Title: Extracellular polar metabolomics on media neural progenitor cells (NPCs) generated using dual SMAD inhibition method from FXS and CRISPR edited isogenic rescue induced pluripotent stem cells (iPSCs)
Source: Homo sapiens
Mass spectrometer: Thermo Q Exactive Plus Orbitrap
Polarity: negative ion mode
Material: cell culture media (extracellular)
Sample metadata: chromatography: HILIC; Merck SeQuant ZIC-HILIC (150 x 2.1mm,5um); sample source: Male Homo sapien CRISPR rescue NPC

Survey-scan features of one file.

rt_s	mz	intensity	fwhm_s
360	200.093	1.9e5	14
360	199.062	1.9e5	6
360	138.030	1.9e5	14
360	142.040	1.9e5	10
360	155.035	1.9e5	6
360	162.078	1.8e5	7
360	230.104	1.7e5	4
360	158.081	1.7e5	14
360	98.035	1.7e5	4
360	199.073	1.6e5	18
360	148.062	1.6e5	36
360	93.044	1.4e5	13
360	229.084	1.4e5	3
360	144.019	1.4e5	6
360	108.044	1.4e5	21
360	177.041	1.4e5	7
360	205.073	1.3e5	6
360	140.045	1.3e5	6
360	224.094	1.3e5	4
360	203.057	1.3e5	7
360	149.035	1.2e5	7
360	182.046	1.2e5	7
360	227.104	1.2e5	4
360	241.084	1.2e5	10
360	94.040	1.2e5	6
360	201.089	1.1e5	6
360	153.030	1.0e5	41
360	178.072	9.8e4	6
360	212.057	9.8e4	7
360	155.045	9.7e4	13
360	185.046	9.1e4	19
360	257.115	9.1e4	6
360	215.093	8.4e4	7
360	149.071	8.4e4	7
360	234.099	8.4e4	4
360	136.998	7.7e4	47
360	246.099	7.5e4	7
360	170.081	7.1e4	9
360	244.083	7.0e4	6
360	193.035	6.8e4	17
360	264.100	6.8e4	6
360	227.093	6.6e4	7
360	254.104	6.2e4	6
360	296.127	5.7e4	3
360	281.115	5.7e4	6
360	153.066	5.7e4	6
360	241.072	5.4e4	30
361	369.976	1.9e5	10
361	414.054	9.3e4	11
361	322.009	7.3e4	13
361	504.189	1.0e5	63
361	383.056	7.5e4	23
361	456.092	6.5e4	13
362	278.124	3.3e5	17
362	195.905	7.5e4	43
362	102.018	7.1e4	16
362	138.055	6.4e4	13
363	567.012	4.6e5	17
363	471.023	9.4e4	18
363	549.000	7.4e4	16
364	194.905	4.8e5	79
364	491.030	3.4e5	14
364	79.956	2.8e5	13
364	186.113	1.2e5	16
364	99.044	1.0e5	77
364	122.071	6.9e4	13
364	187.097	6.7e4	11
364	114.935	6.2e4	6
364	100.003	5.7e4	11
364	156.066	5.5e4	6
364	299.066	8.9e4	21
364	644.989	6.6e4	23
364	415.028	6.5e4	23
365	161.008	4.0e5	14
365	157.086	6.7e4	6
367	99.007	4.1e5	20
368	248.080	1.2e5	30
368	176.046	9.3e4	10
368	147.055	7.8e4	14
368	218.104	7.7e4	14
368	104.024	7.5e4	7
368	176.082	7.3e4	10
368	95.060	7.0e4	7
368	139.039	6.8e4	19
368	165.040	6.1e4	11
368	149.986	5.9e4	9
368	94.970	5.3e4	9
368	248.973	6.3e5	141
368	237.055	5.7e4	16
370	79.956	3.4e5	17
370	239.140	2.5e5	88
370	237.081	1.2e5	9
370	143.070	9.2e4	13
370	94.950	8.0e4	16
370	95.012	8.0e4	16
370	203.056	6.5e4	6
370	283.060	5.7e4	11
371	129.055	4.1e5	27
371	116.927	3.9e5	77
371	137.939	1.6e5	40
371	148.990	1.2e5	43
371	237.104	1.2e5	7
371	94.991	1.2e5	7
371	171.102	1.0e5	40
371	127.039	8.9e4	24
371	149.994	6.9e4	27
371	172.969	6.2e4	11
371	96.044	6.1e4	10
371	259.130	6.0e4	17
371	244.119	5.9e4	9
371	94.037	5.5e4	9
371	111.044	5.4e4	10
371	171.077	5.4e4	7
371	481.161	8.3e4	27
372	217.071	4.5e5	19
372	215.067	1.3e5	16
372	328.925	7.5e4	26
372	194.012	6.4e4	10
374	94.976	2.1e5	11
374	243.062	1.6e5	17
374	174.022	1.3e5	60
374	156.951	6.7e4	17
374	237.075	5.6e4	6
375	194.939	2.7e5	37
375	135.030	1.9e5	20
375	169.051	1.2e5	24
375	158.035	1.1e5	17
375	154.061	9.1e4	10
375	239.070	7.2e4	26
375	149.035	6.9e4	6
375	218.068	6.7e4	10
375	215.093	6.7e4	21
375	117.928	5.7e4	6
377	93.033	6.0e5	9
377	94.003	1.6e5	19
377	134.972	1.2e5	34
377	172.949	1.0e5	19
377	171.040	9.3e4	16
377	127.075	7.8e4	20
377	168.049	7.0e4	36
377	213.077	6.3e4	17
377	76.966	6.0e4	7
377	220.101	5.5e4	9
378	100.984	1.1e5	83
378	133.991	9.6e4	50
378	96.968	9.2e4	17
378	108.995	7.4e4	41
378	153.055	6.6e4	10
378	234.932	6.2e4	14
380	150.041	1.1e5	30
380	151.025	7.8e4	20
380	172.070	6.5e4	6
380	151.061	6.5e4	17
380	117.054	5.6e4	6
381	131.035	4.6e5	7
381	133.051	4.6e5	9
381	116.065	1.2e5	9
381	173.056	9.1e4	14
381	215.056	8.5e4	17
381	203.057	8.3e4	16
381	136.039	7.6e4	76
381	141.066	6.6e4	13
381	155.035	6.3e4	7
381	108.032	6.1e4	6
381	247.094	5.9e4	13
382	235.953	8.6e4	49
382	143.070	8.3e4	27
382	97.003	8.0e4	13
382	140.045	7.7e4	20
382	121.003	7.6e4	6
382	130.022	7.1e4	9
382	94.040	6.5e4	6
382	137.071	5.4e4	10
384	76.003	2.2e5	6
384	116.066	1.9e5	7
384	115.014	1.1e5	9
384	154.086	8.5e4	26
384	312.019	8.1e4	14
384	136.014	6.8e4	7
384	243.087	5.6e4	17
385	313.931	1.2e5	32
385	272.883	7.9e4	74
385	152.034	7.4e4	36
385	94.984	6.7e4	6
385	292.034	6.3e4	17
385	287.912	5.4e4	33
385	352.064	5.4e4	14
387	79.956	2.6e5	13
387	146.045	8.7e4	11
387	194.012	8.2e4	23
387	172.969	7.3e4	26
387	352.858	6.7e4	7
387	197.093	6.3e4	10
387	313.165	5.8e4	66
387	181.061	5.5e4	7
387	376.152	6.2e4	14
388	255.133	2.0e5	13
388	187.097	1.4e5	26
388	117.068	1.4e5	13
388	291.036	7.4e4	14
388	165.040	6.9e4	16
388	237.104	5.9e4	16
388	220.101	5.4e4	6
390	239.096	7.5e4	20
390	116.077	7.3e4	6
390	153.055	5.5e4	7
391	94.976	1.8e5	11
391	215.056	7.6e4	6
391	154.959	5.4e4	16
392	94.970	1.3e5	4
392	157.086	8.8e4	34
392	207.051	8.4e4	17
392	215.093	8.3e4	14
392	155.045	7.9e4	20
392	170.046	6.4e4	6
392	121.003	5.4e4	6
393	253.117	7.0e4	6
394	133.051	6.8e5	4
394	112.050	3.0e5	6
394	143.107	2.9e5	113
394	199.170	1.8e5	107
394	135.030	1.5e5	13
394	103.002	1.4e5	10
394	103.998	1.2e5	88
394	154.086	9.2e4	16
394	166.050	9.2e4	96
394	104.024	8.2e4	6
394	115.050	7.9e4	19
394	185.046	7.7e4	16
394	188.093	7.3e4	9
394	197.082	6.7e4	6
394	92.974	6.2e4	10
394	117.045	5.9e4	10
394	172.070	5.7e4	7
394	302.066	5.7e4	4
394	312.172	1.4e5	73
395	297.153	3.0e5	74
395	110.975	2.3e5	84
395	94.991	1.4e5	6
395	151.039	1.4e5	96
395	326.188	1.3e5	74
395	94.986	8.9e4	9
395	156.951	7.9e4	17
395	221.154	7.6e4	79
395	136.014	6.6e4	14
397	358.064	3.3e5	17
397	118.003	1.0e5	51
397	251.101	1.0e5	4
397	126.055	9.9e4	77
397	158.035	9.2e4	11
397	138.019	9.2e4	34
397	165.066	6.6e4	23
397	164.034	5.9e4	6
398	176.082	6.9e4	13
398	156.065	6.6e4	11
400	93.033	5.9e5	20
400	79.956	2.2e5	9
400	138.055	7.7e4	29
400	317.112	7.4e4	10
400	170.081	7.3e4	51
400	311.169	6.5e5	80
400	288.021	3.8e5	13
401	212.075	1.4e5	141
401	132.029	1.1e5	14
401	128.009	1.1e5	11
402	169.097	3.9e5	73
402	267.066	2.6e5	80
402	94.976	1.9e5	10
402	145.061	1.2e5	37
402	74.992	1.1e5	23
402	281.108	6.0e4	60
402	215.056	5.4e4	6
404	133.051	5.7e5	11
404	95.024	4.0e5	50
404	94.003	2.3e5	7
404	135.030	2.0e5	7
404	180.057	1.9e5	6
404	151.050	1.8e5	51
404	135.011	1.8e5	74
404	191.057	1.6e5	53
404	162.077	1.6e5	10
404	377.086	1.3e5	3
404	213.077	1.2e5	14
404	199.073	1.1e5	10
404	176.082	1.1e5	6
404	178.072	1.0e5	51
404	163.985	1.0e5	6
404	155.035	9.2e4	9
404	94.040	9.2e4	9
404	203.056	9.0e4	13
404	107.049	8.7e4	19
404	98.035	8.6e4	6
404	115.052	8.3e4	13
404	258.044	8.2e4	12
404	95.012	8.0e4	23
404	271.095	7.2e4	4
404	121.003	5.7e4	11
404	356.037	9.2e4	14
404	392.158	7.0e4	17
405	202.048	5.5e5	21
405	432.009	5.2e5	14
405	139.006	3.0e5	70
405	342.120	2.7e5	13
405	140.071	2.6e5	90
405	399.097	2.4e5	10
405	440.148	2.0e5	15
405	76.003	1.9e5	4
405	212.056	1.7e5	14
405	150.055	1.7e5	14
405	134.060	1.4e5	23
405	403.172	1.4e5	7
405	118.003	1.3e5	50
405	89.013	1.2e5	7
405	218.104	1.1e5	24
405	136.990	1.0e5	77
405	594.211	8.8e4	14
405	290.008	7.8e4	20
405	100.003	7.7e4	7
405	96.044	7.0e4	13
405	294.135	5.8e4	43
405	152.034	5.6e4	7
405	226.039	5.4e4	9
406	414.999	8.8e4	16
407	163.039	4.2e5	14
407	339.200	2.8e5	75
407	135.970	2.7e5	100
407	265.148	2.7e5	77
407	119.049	2.5e5	14
407	447.164	1.7e5	13
407	522.183	1.6e5	12
407	336.022	1.3e5	13
407	126.027	1.1e5	83
407	252.088	9.3e4	16
407	229.072	8.3e4	56
407	366.053	7.8e4	36
407	194.012	7.6e4	7
407	217.072	7.6e4	6
407	236.024	6.3e4	14
407	223.039	6.0e4	40
407	360.130	5.9e4	15
407	218.022	5.7e4	6
407	253.050	5.6e4	14
407	292.004	5.4e4	13
407	405.105	2.1e5	14
408	325.184	6.0e5	76
408	391.155	4.0e5	16
408	79.956	2.5e5	9
408	586.180	1.5e5	12
408	181.063	1.3e5	9
408	196.028	8.8e4	27
408	156.066	6.7e4	6
408	499.150	6.0e4	71
408	111.044	5.7e4	6
408	413.999	4.3e5	14
408	484.880	1.0e5	40
410	135.044	5.4e5	30
410	217.102	4.2e5	16
410	193.090	1.7e5	29
410	133.991	1.1e5	30
410	144.066	1.0e5	80
410	184.006	9.2e4	17
410	280.026	7.4e4	19
410	265.044	6.1e4	13
410	400.100	5.6e4	11
410	411.089	8.0e4	76
410	298.156	5.9e4	74
411	133.051	6.6e5	6
411	191.093	1.4e5	41
411	180.076	1.3e5	7
411	203.013	1.2e5	46
411	140.045	1.1e5	6
411	177.041	1.1e5	37
411	149.035	1.0e5	29
411	95.009	8.8e4	34
411	257.115	7.9e4	14
411	179.034	7.9e4	33
411	208.061	7.6e4	7
411	136.076	7.5e4	10
411	195.905	7.5e4	6
411	220.101	6.7e4	23
411	182.963	6.5e4	7
411	238.073	6.2e4	4
411	264.100	6.1e4	37
411	278.116	6.1e4	16
411	253.121	5.6e4	11
412	358.003	1.2e5	21
412	281.045	7.6e4	61
412	390.065	6.5e4	13
412	136.998	6.4e4	7
412	372.866	6.2e4	31
414	225.089	2.7e5	3
414	133.059	2.5e5	54
414	158.071	1.8e5	36
414	253.086	1.8e5	16
414	147.029	1.5e5	43
414	242.104	1.4e5	27
414	239.105	1.4e5	19
414	170.046	1.3e5	7
414	269.116	1.1e5	4
414	215.093	1.1e5	14
